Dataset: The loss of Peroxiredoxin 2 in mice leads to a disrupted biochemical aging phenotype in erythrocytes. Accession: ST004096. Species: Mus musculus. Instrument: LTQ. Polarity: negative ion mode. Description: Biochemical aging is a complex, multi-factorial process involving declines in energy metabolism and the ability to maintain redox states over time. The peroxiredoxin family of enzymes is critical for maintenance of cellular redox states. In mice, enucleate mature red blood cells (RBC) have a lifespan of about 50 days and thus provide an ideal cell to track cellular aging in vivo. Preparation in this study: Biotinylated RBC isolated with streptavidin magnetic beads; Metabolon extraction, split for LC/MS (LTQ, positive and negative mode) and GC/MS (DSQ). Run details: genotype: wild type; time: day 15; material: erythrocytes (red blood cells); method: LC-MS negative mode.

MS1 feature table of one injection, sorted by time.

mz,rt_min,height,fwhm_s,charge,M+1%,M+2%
110.3,6.35,2.2e3,4,-,-,-
504.7,6.35,2.2e3,4,-,-,-
451.6,6.35,2.2e3,2,-,-,-
410.7,6.35,1.9e3,3,-,-,-
240.4,6.35,1.7e3,2,-,-,-
427.0,6.35,1.5e3,4,-,-,-
294.2,6.35,1.3e3,3,-,-,-
322.7,6.35,1.3e3,3,-,-,-
542.2,6.35,1.1e3,4,-,-,-
560.6,6.35,9.7e2,1,-,-,-
325.8,6.36,2.3e3,5,-,-,-
500.6,6.36,2.0e3,5,-,-,-
238.3,6.36,1.9e3,3,-,-,-
384.7,6.36,1.9e3,3,-,-,-
504.4,6.36,1.8e3,6,-,-,-
292.2,6.36,1.6e3,3,-,-,-
533.8,6.36,1.4e3,3,-,-,-
307.2,6.36,1.1e3,5,-,-,-
834.5,6.36,9.7e2,3,-,-,-
274.1,6.36,7.9e3,2,-,-,-
300.4,6.36,5.7e3,4,-,-,-
225.2,6.36,5.1e3,6,-,-,-
266.5,6.36,2.7e3,8,-,-,-
328.5,6.36,2.6e3,5,-,-,-
247.1,6.36,2.3e3,3,-,-,-
506.8,6.36,2.3e3,5,-,-,-
510.5,6.36,1.9e3,3,-,-,-
586.6,6.36,1.9e3,3,-,-,-
658.4,6.36,1.8e3,5,-,-,-
479.6,6.36,1.7e3,4,-,-,-
455.7,6.36,1.5e3,2,-,-,-
236.2,6.36,1.5e3,5,-,-,-
218.3,6.36,1.5e3,6,-,-,-
412.1,6.36,1.4e3,3,-,-,-
308.0,6.36,1.4e3,3,-,-,-
288.9,6.36,1.3e3,9,-,-,-
625.7,6.36,1.3e3,4,-,-,-
526.6,6.36,1.3e3,1,-,-,-
452.6,6.36,1.1e3,3,-,-,-
539.1,6.36,1.0e3,3,-,-,-
182.2,6.37,9.8e3,17,-,-,-
275.0,6.37,4.3e3,9,-,-,-
118.2,6.37,4.0e3,5,-,-,-
338.2,6.37,3.5e3,6,-,-,-
414.9,6.37,1.9e3,6,-,-,-
385.2,6.37,1.7e3,6,-,-,-
544.4,6.37,1.7e3,3,-,-,-
390.5,6.37,1.4e3,8,-,-,-
405.4,6.37,1.4e3,5,-,-,-
438.4,6.37,1.3e3,3,-,-,-
470.4,6.37,1.3e3,5,-,-,-
515.5,6.37,1.2e3,3,-,-,-
348.1,6.37,1.2e3,2,-,-,-
650.4,6.37,1.2e3,3,-,-,-
638.2,6.37,1.2e3,5,-,-,-
817.8,6.37,1.1e3,4,-,-,-
298.6,6.38,3.0e3,1,-,-,-
248.1,6.38,2.1e3,8,-,-,-
337.3,6.38,1.9e3,9,-,-,-
336.4,6.38,1.9e3,3,-,-,-
268.3,6.38,1.7e3,7,-,-,-
387.2,6.38,1.7e3,3,-,-,-
463.1,6.38,1.4e3,4,-,-,-
467.2,6.38,1.4e3,3,-,-,-
578.7,6.38,1.1e3,3,-,-,-
576.7,6.38,1.1e3,3,-,-,-
404.9,6.38,1.1e3,3,-,-,-
156.3,6.39,2.5e3,8,-,-,-
340.4,6.39,1.7e3,3,-,-,-
518.5,6.39,1.6e3,2,-,-,-
840.7,6.39,1.5e3,3,-,-,-
568.3,6.39,1.5e3,4,-,-,-
469.4,6.39,1.3e3,4,-,-,-
483.7,6.39,1.3e3,4,-,-,-
554.6,6.39,1.2e3,2,-,-,-
477.7,6.39,9.8e2,6,-,-,-
379.4,6.39,3.3e3,3,-,-,-
377.9,6.39,2.9e3,6,-,-,-
386.8,6.39,1.9e3,5,-,-,-
475.6,6.39,1.7e3,3,-,-,-
513.4,6.39,1.7e3,6,-,-,-
586.4,6.39,1.5e3,3,-,-,-
437.2,6.39,1.3e3,7,-,-,-
685.1,6.39,1.2e3,2,-,-,-
457.6,6.39,1.2e3,2,-,-,-
515.0,6.39,1.1e3,4,-,-,-
160.4,6.40,3.8e3,4,-,-,-
367.6,6.40,2.0e3,7,1,40,-
258.3,6.40,2.0e3,6,-,-,-
441.7,6.40,2.0e3,2,-,-,-
343.3,6.40,1.8e3,3,-,-,-
404.3,6.40,1.2e3,4,-,-,-
324.9,6.40,1.2e3,3,-,-,-
376.9,6.40,1.1e3,4,-,-,-
424.6,6.40,1.0e3,6,-,-,-
395.6,6.40,1.0e3,5,-,-,-
381.1,6.40,9.9e2,4,-,-,-
406.6,6.41,2.0e3,6,-,-,-
354.8,6.41,1.7e3,2,-,-,-
486.7,6.41,1.6e3,2,-,-,-
490.0,6.41,1.5e3,4,-,-,-
431.7,6.41,1.4e3,3,-,-,-
693.0,6.41,1.3e3,4,-,-,-
402.5,6.41,1.2e3,5,-,-,-
361.5,6.41,1.1e3,2,-,-,-
478.9,6.41,9.9e2,3,-,-,-
525.0,6.41,9.9e2,1,-,-,-
274.5,6.41,6.0e3,4,-,-,-
417.7,6.41,2.7e3,4,-,-,-
476.9,6.41,1.6e3,1,-,-,-
612.6,6.41,1.4e3,3,-,-,-
468.8,6.41,1.3e3,5,-,-,-
355.7,6.41,1.0e3,4,-,-,-
375.0,6.41,1.0e3,4,-,-,-
440.7,6.42,3.0e3,3,-,-,-
635.6,6.42,1.7e3,2,-,-,-
447.7,6.42,1.5e3,2,-,-,-
509.6,6.42,1.4e3,3,-,-,-
359.2,6.42,1.3e3,2,-,-,-
499.7,6.42,1.1e3,2,-,-,-
553.3,6.42,1.0e3,4,-,-,-
357.9,6.42,1.0e3,3,-,-,-
437.6,6.42,1.0e3,6,-,-,-
535.0,6.42,9.8e2,3,-,-,-
391.1,6.42,9.6e2,5,-,-,-
273.3,6.43,2.9e3,7,-,-,-
380.2,6.43,2.6e3,2,-,-,-
439.9,6.43,2.0e3,4,-,-,-
539.3,6.43,1.3e3,2,-,-,-
449.7,6.43,1.1e3,5,-,-,-
595.1,6.43,1.0e3,2,-,-,-
204.2,6.44,2.9e3,11,-,-,-
287.4,6.44,2.0e3,3,-,-,-
630.1,6.44,1.7e3,4,-,-,-
310.4,6.44,1.6e3,5,-,-,-
413.3,6.44,1.5e3,2,-,-,-
436.4,6.44,1.1e3,7,-,-,-
348.9,6.44,1.1e3,6,-,-,-
315.6,6.44,3.3e3,4,-,-,-
496.5,6.44,1.1e3,9,-,-,-
524.4,6.45,1.3e3,3,1,47,-
405.2,6.45,1.2e3,3,-,-,-
247.0,6.46,2.4e3,5,-,-,-
429.9,6.46,1.7e3,3,-,-,-
372.6,6.46,1.5e3,5,-,-,-
488.0,6.46,1.5e3,3,-,-,-
351.9,6.46,1.1e3,3,-,-,-
446.8,6.46,1.0e3,4,-,-,-
504.3,6.46,9.7e2,2,-,-,-
236.1,6.47,1.6e3,5,-,-,-
321.5,6.47,1.5e3,4,-,-,-
327.2,6.47,1.3e3,7,-,-,-
543.7,6.47,1.2e3,4,-,-,-
476.3,6.47,1.0e3,3,-,-,-
536.8,6.47,1.0e3,4,-,-,-
291.2,6.47,9.6e2,4,-,-,-
263.1,6.47,1.4e3,4,-,-,-
432.6,6.47,1.3e3,3,-,-,-
268.1,6.47,1.2e3,7,-,-,-
629.0,6.47,1.1e3,4,-,-,-
462.4,6.47,1.1e3,3,-,-,-
435.8,6.47,1.0e3,5,-,-,-
374.0,6.47,1.0e3,1,-,-,-
322.5,6.47,1.0e3,3,-,-,-
455.1,6.47,9.6e2,5,-,-,-
363.2,6.48,2.3e3,8,-,-,-
350.8,6.48,1.9e3,11,-,-,-
379.1,6.48,1.5e3,3,-,-,-
492.7,6.48,1.2e3,6,-,-,-
194.2,6.49,4.2e3,10,-,-,-
356.5,6.49,2.1e3,4,-,-,-
224.3,6.49,1.9e3,5,-,-,-
362.1,6.49,1.2e3,2,-,-,-
275.7,6.49,1.1e3,6,-,-,-
353.2,6.49,1.1e3,2,-,-,-
289.3,6.49,1.1e3,4,-,-,-
344.8,6.49,1.8e3,3,-,-,-
501.7,6.49,1.3e3,3,-,-,-
422.6,6.49,9.9e2,4,-,-,-
251.5,6.50,2.5e3,6,-,-,-
295.3,6.50,1.6e3,6,-,-,-
326.5,6.50,1.3e3,4,-,-,-
332.9,6.50,9.7e2,3,-,-,-
246.0,6.51,4.9e3,16,-,-,-
280.3,6.51,1.6e3,2,-,-,-
339.1,6.51,1.1e3,6,-,-,-
431.3,6.52,1.3e3,5,-,-,-
366.5,6.52,1.1e3,3,-,-,-
358.1,6.52,9.7e2,4,-,-,-
267.1,6.53,1.4e3,8,-,-,-
329.4,6.53,1.3e3,8,-,-,-
240.5,6.54,1.3e3,3,-,-,-
471.9,6.54,1.0e3,3,-,-,-
499.6,6.54,9.9e2,4,-,-,-
212.2,6.55,4.2e3,9,-,-,-
314.5,6.55,1.9e3,4,-,-,-
328.3,6.55,1.3e3,3,-,-,-
354.7,6.55,1.2e3,4,-,-,-
351.2,6.56,2.2e3,13,-,-,-
363.1,6.57,1.9e3,3,-,-,-
